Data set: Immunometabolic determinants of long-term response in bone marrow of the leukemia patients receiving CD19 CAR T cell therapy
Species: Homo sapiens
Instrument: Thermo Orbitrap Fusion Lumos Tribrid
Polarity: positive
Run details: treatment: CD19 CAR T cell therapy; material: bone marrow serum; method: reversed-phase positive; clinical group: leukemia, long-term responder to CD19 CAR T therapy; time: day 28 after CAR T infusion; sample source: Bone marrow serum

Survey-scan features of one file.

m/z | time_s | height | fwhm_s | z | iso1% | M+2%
169.097 | 344 | 8.0e5 | 3 | - | - | -
125.986 | 344 | 1.4e6 | 6 | - | - | -
296.149 | 345 | 1.2e6 | 2 | - | - | -
472.683 | 346 | 4.6e6 | 3 | 2 | 38 | -
503.647 | 346 | 2.8e6 | 3 | 2 | 32 | -
491.656 | 346 | 2.2e6 | 3 | 2 | 41 | -
1006.286 | 346 | 1.9e6 | 3 | 1 | 51 | 16
499.139 | 346 | 1.2e6 | 3 | 2 | 62 | -
484.663 | 346 | 8.2e5 | 3 | 2 | 32 | -
483.668 | 346 | 7.0e5 | 2 | 2 | 45 | -
130.065 | 346 | 4.7e6 | 3 | 1 | 11 | -
143.073 | 346 | 4.7e6 | 2 | 1 | 6 | -
1148.447 | 346 | 4.2e6 | 2 | 1 | 56 | -
409.187 | 346 | 3.8e6 | 2 | - | - | -
117.057 | 346 | 3.8e6 | 2 | - | - | -
142.065 | 346 | 2.8e6 | 3 | 1 | 10 | -
115.054 | 346 | 2.5e6 | 3 | - | - | -
160.076 | 346 | 2.3e6 | 2 | 1 | 9 | -
966.339 | 346 | 1.8e6 | 3 | 1 | 59 | -
189.068 | 346 | 1.1e6 | 2 | - | - | -
657.193 | 346 | 1.1e6 | 2 | 1 | 47 | -
221.092 | 346 | 1.0e6 | 3 | - | - | -
227.079 | 346 | 1.0e6 | 3 | - | - | -
471.114 | 346 | 8.7e5 | 2 | - | - | -
157.076 | 346 | 7.2e5 | 3 | - | - | -
367.150 | 347 | 1.3e6 | 4 | 1 | 20 | -
126.136 | 347 | 9.7e5 | 17 | - | - | -
187.144 | 347 | 1.7e6 | 3 | - | - | -
346.222 | 347 | 9.6e5 | 3 | - | - | -
126.091 | 348 | 2.8e6 | 2 | 1 | 8 | -
232.064 | 348 | 7.7e5 | 2 | - | - | -
207.110 | 348 | 7.7e5 | 2 | - | - | -
113.964 | 349 | 2.0e6 | 7 | 1 | 3 | -
125.986 | 349 | 1.5e6 | 10 | - | - | -
128.951 | 349 | 1.2e6 | 5 | - | - | -
130.008 | 349 | 1.1e6 | 6 | - | - | -
281.113 | 351 | 6.3e6 | 3 | 1 | 13 | -
170.118 | 351 | 6.2e6 | 3 | 1 | 10 | -
195.113 | 352 | 1.1e6 | 2 | - | - | -
197.128 | 352 | 7.6e5 | 3 | - | - | -
190.993 | 353 | 5.6e6 | 127 | - | - | -
119.085 | 353 | 1.4e6 | 2 | 1 | 13 | -
137.096 | 353 | 3.7e6 | 2 | 1 | 11 | -
155.107 | 353 | 1.5e6 | 3 | - | - | -
109.101 | 353 | 9.1e5 | 3 | - | - | -
164.994 | 353 | 8.5e5 | 118 | - | - | -
188.092 | 354 | 4.2e6 | 2 | 1 | 7 | -
334.186 | 354 | 1.5e6 | 5 | 1 | 18 | -
142.086 | 354 | 9.6e5 | 3 | - | - | -
619.290 | 355 | 8.5e5 | 2 | 3 | 95 | -
239.149 | 355 | 4.0e6 | 3 | 1 | 12 | -
261.131 | 355 | 1.9e6 | 4 | 1 | 9 | -
785.055 | 355 | 8.6e5 | 2 | 3 | 107 | -
261.145 | 355 | 8.5e5 | 2 | - | - | -
284.207 | 356 | 1.6e6 | 3 | 1 | 11 | -
208.116 | 356 | 9.3e5 | 3 | - | - | -
293.191 | 356 | 7.2e5 | 2 | - | - | -
284.186 | 356 | 4.8e6 | 2 | 1 | 15 | -
162.998 | 356 | 4.4e6 | 10 | - | - | -
128.951 | 356 | 1.2e6 | 9 | - | - | -
275.110 | 357 | 6.9e5 | 3 | - | - | -
134.552 | 357 | 1.4e6 | 2 | - | - | -
580.176 | 357 | 9.0e5 | 3 | 1 | 29 | -
130.159 | 357 | 7.2e5 | 3 | - | - | -
142.539 | 358 | 8.5e5 | 2 | - | - | -
275.141 | 359 | 5.8e6 | 2 | 2 | 28 | -
190.087 | 359 | 5.1e6 | 2 | 2 | 18 | -
363.202 | 359 | 3.6e6 | 3 | 1 | 15 | -
134.553 | 359 | 3.1e6 | 2 | - | - | -
449.153 | 359 | 3.0e6 | 2 | 1 | 24 | -
403.148 | 359 | 3.0e6 | 2 | - | - | -
198.073 | 359 | 2.9e6 | 2 | - | - | -
316.037 | 359 | 2.0e6 | 3 | 1 | 15 | -
206.096 | 359 | 2.0e6 | 3 | - | - | -
182.098 | 359 | 2.0e6 | 2 | - | - | -
425.173 | 359 | 1.9e6 | 2 | - | - | -
146.061 | 359 | 1.9e6 | 3 | - | - | -
202.579 | 359 | 1.9e6 | 2 | - | - | -
251.052 | 359 | 1.9e6 | 3 | - | - | -
278.051 | 359 | 1.7e6 | 3 | - | - | -
423.154 | 359 | 1.4e6 | 2 | - | - | -
288.042 | 359 | 1.3e6 | 3 | - | - | -
267.152 | 359 | 1.2e6 | 2 | - | - | -
220.573 | 359 | 1.2e6 | 2 | - | - | -
146.543 | 359 | 1.2e6 | 3 | - | - | -
287.131 | 359 | 1.2e6 | 2 | - | - | -
209.070 | 359 | 1.1e6 | 3 | - | - | -
201.080 | 359 | 1.0e6 | 2 | - | - | -
201.579 | 359 | 9.1e5 | 2 | - | - | -
199.074 | 359 | 9.1e5 | 2 | - | - | -
439.125 | 359 | 8.8e5 | 2 | - | - | -
125.548 | 359 | 8.4e5 | 3 | - | - | -
143.558 | 359 | 7.7e5 | 3 | - | - | -
271.039 | 359 | 7.6e5 | 3 | - | - | -
253.047 | 359 | 7.3e5 | 3 | - | - | -
233.089 | 359 | 7.2e5 | 3 | - | - | -
158.118 | 359 | 1.7e6 | 2 | - | - | -
277.051 | 359 | 1.6e6 | 3 | - | - | -
142.539 | 359 | 1.4e6 | 2 | - | - | -
255.066 | 359 | 1.3e6 | 4 | - | - | -
287.083 | 359 | 1.1e6 | 3 | - | - | -
126.563 | 359 | 7.5e5 | 3 | - | - | -
138.072 | 359 | 7.5e5 | 3 | - | - | -
709.792 | 361 | 6.4e6 | 3 | 1 | 6 | -
827.922 | 361 | 5.9e6 | 3 | 3 | 147 | -
710.365 | 361 | 3.2e6 | 3 | - | - | -
621.444 | 361 | 3.0e6 | 2 | - | - | -
827.756 | 361 | 2.6e6 | 2 | 1 | 79 | -
709.649 | 361 | 2.3e6 | 2 | 1 | 48 | -
621.319 | 361 | 2.3e6 | 2 | - | - | -
993.706 | 361 | 1.9e6 | 2 | - | - | -
993.506 | 361 | 1.8e6 | 2 | - | - | -
621.570 | 361 | 1.7e6 | 2 | - | - | -
710.508 | 361 | 1.7e6 | 2 | - | - | -
993.906 | 361 | 1.7e6 | 2 | - | - | -
621.194 | 361 | 1.4e6 | 3 | 2 | 86 | -
993.305 | 361 | 1.2e6 | 2 | 1 | 43 | -
994.107 | 361 | 1.0e6 | 2 | - | - | -
178.287 | 361 | 8.3e5 | 3 | - | - | -
621.068 | 361 | 7.5e5 | 2 | - | - | -
181.084 | 361 | 7.2e5 | 2 | - | - | -
141.091 | 361 | 6.8e5 | 4 | - | - | -
261.145 | 361 | 4.7e6 | 2 | 1 | 12 | -
137.987 | 361 | 1.8e6 | 70 | - | - | -
114.091 | 362 | 1.9e6 | 2 | - | - | -
138.986 | 362 | 1.4e6 | 14 | - | - | -
522.873 | 362 | 8.5e5 | 2 | - | - | -
523.073 | 363 | 1.3e6 | 2 | - | - | -
300.156 | 363 | 7.6e5 | 2 | - | - | -
502.864 | 363 | 7.0e5 | 2 | - | - | -
453.246 | 363 | 2.9e6 | 2 | 2 | 50 | -
143.040 | 364 | 1.0e6 | 10 | - | - | -
316.176 | 364 | 8.1e5 | 3 | 1 | 15 | -
130.967 | 364 | 6.9e5 | 10 | - | - | -
126.136 | 364 | 9.2e5 | 7 | - | - | -
143.040 | 367 | 1.1e6 | 4 | - | - | -
283.175 | 367 | 3.1e6 | 3 | 1 | 10 | -
167.977 | 367 | 2.9e6 | 59 | 1 | 4 | -
246.170 | 367 | 2.8e6 | 3 | 1 | 14 | -
300.202 | 367 | 2.6e6 | 3 | 1 | 13 | -
214.063 | 367 | 1.9e6 | 2 | - | - | -
305.157 | 367 | 1.5e6 | 3 | 1 | 10 | -
328.233 | 367 | 1.2e6 | 3 | - | - | -
360.202 | 367 | 8.5e5 | 2 | - | - | -
316.212 | 368 | 4.5e6 | 2 | 1 | 16 | -
188.071 | 369 | 5.0e6 | 3 | 1 | 10 | -
295.129 | 370 | 2.2e6 | 3 | 1 | 19 | -
314.181 | 370 | 8.6e5 | 2 | - | - | -
126.136 | 370 | 8.4e5 | 2 | - | - | -
342.212 | 370 | 6.8e5 | 2 | - | - | -
318.191 | 371 | 4.2e6 | 3 | 1 | 17 | -
246.170 | 371 | 4.2e6 | 3 | 1 | 12 | -
113.964 | 371 | 2.1e6 | 10 | - | - | -
130.008 | 371 | 1.1e6 | 9 | - | - | -
130.966 | 371 | 7.1e5 | 3 | - | - | -
300.199 | 372 | 2.0e6 | 2 | 2 | 36 | -
599.391 | 372 | 1.1e6 | 2 | 1 | 31 | -
328.160 | 372 | 1.0e6 | 2 | - | - | -
190.050 | 372 | 9.0e5 | 2 | - | - | -
162.998 | 372 | 4.5e6 | 80 | - | - | -
158.961 | 373 | 5.3e6 | 41 | - | - | -
125.986 | 373 | 1.6e6 | 27 | - | - | -
145.035 | 373 | 8.5e5 | 30 | - | - | -
332.208 | 374 | 2.6e6 | 2 | 1 | 18 | -
573.113 | 375 | 4.0e6 | 3 | - | - | -
572.511 | 375 | 3.3e6 | 3 | 1 | 20 | -
715.888 | 375 | 2.7e6 | 3 | 1 | 5 | -
573.313 | 375 | 1.6e6 | 3 | - | - | -
191.107 | 375 | 7.0e5 | 4 | - | - | -
572.712 | 375 | 5.3e6 | 3 | - | - | -
572.912 | 375 | 4.8e6 | 3 | 1 | 3 | -
704.358 | 375 | 3.3e6 | 3 | - | - | -
715.638 | 375 | 2.5e6 | 3 | 2 | 60 | -
715.388 | 375 | 1.6e6 | 3 | 1 | 51 | -
704.158 | 376 | 3.4e6 | 3 | - | - | -
703.957 | 376 | 3.3e6 | 3 | 1 | 11 | -
703.757 | 376 | 2.1e6 | 3 | 1 | 32 | -
879.694 | 376 | 1.7e6 | 3 | 2 | 78 | -
704.559 | 376 | 1.4e6 | 2 | - | - | -
879.443 | 376 | 1.2e6 | 3 | 2 | 163 | -
130.008 | 376 | 1.1e6 | 5 | - | - | -
140.982 | 376 | 9.0e5 | 8 | - | - | -
213.160 | 376 | 7.2e5 | 2 | - | - | -
327.201 | 376 | 3.6e6 | 3 | 1 | 14 | -
349.183 | 376 | 1.4e6 | 3 | - | - | -
372.259 | 376 | 1.0e6 | 2 | - | - | -
114.091 | 376 | 9.8e5 | 6 | - | - | -
564.286 | 376 | 9.7e5 | 2 | - | - | -
130.159 | 376 | 8.5e5 | 8 | - | - | -
138.986 | 377 | 1.2e6 | 32 | - | - | -
196.085 | 377 | 9.1e5 | 2 | - | - | -
130.966 | 377 | 6.8e5 | 64 | - | - | -
197.128 | 378 | 1.3e6 | 3 | - | - | -
576.275 | 378 | 1.2e6 | 2 | - | - | -
576.476 | 378 | 8.9e5 | 2 | - | - | -
539.270 | 378 | 8.2e5 | 2 | - | - | -
508.667 | 379 | 2.8e6 | 2 | - | - | -
358.207 | 379 | 2.6e6 | 3 | 1 | 16 | -
508.467 | 379 | 2.4e6 | 2 | - | - | -
508.868 | 379 | 1.9e6 | 2 | - | - | -
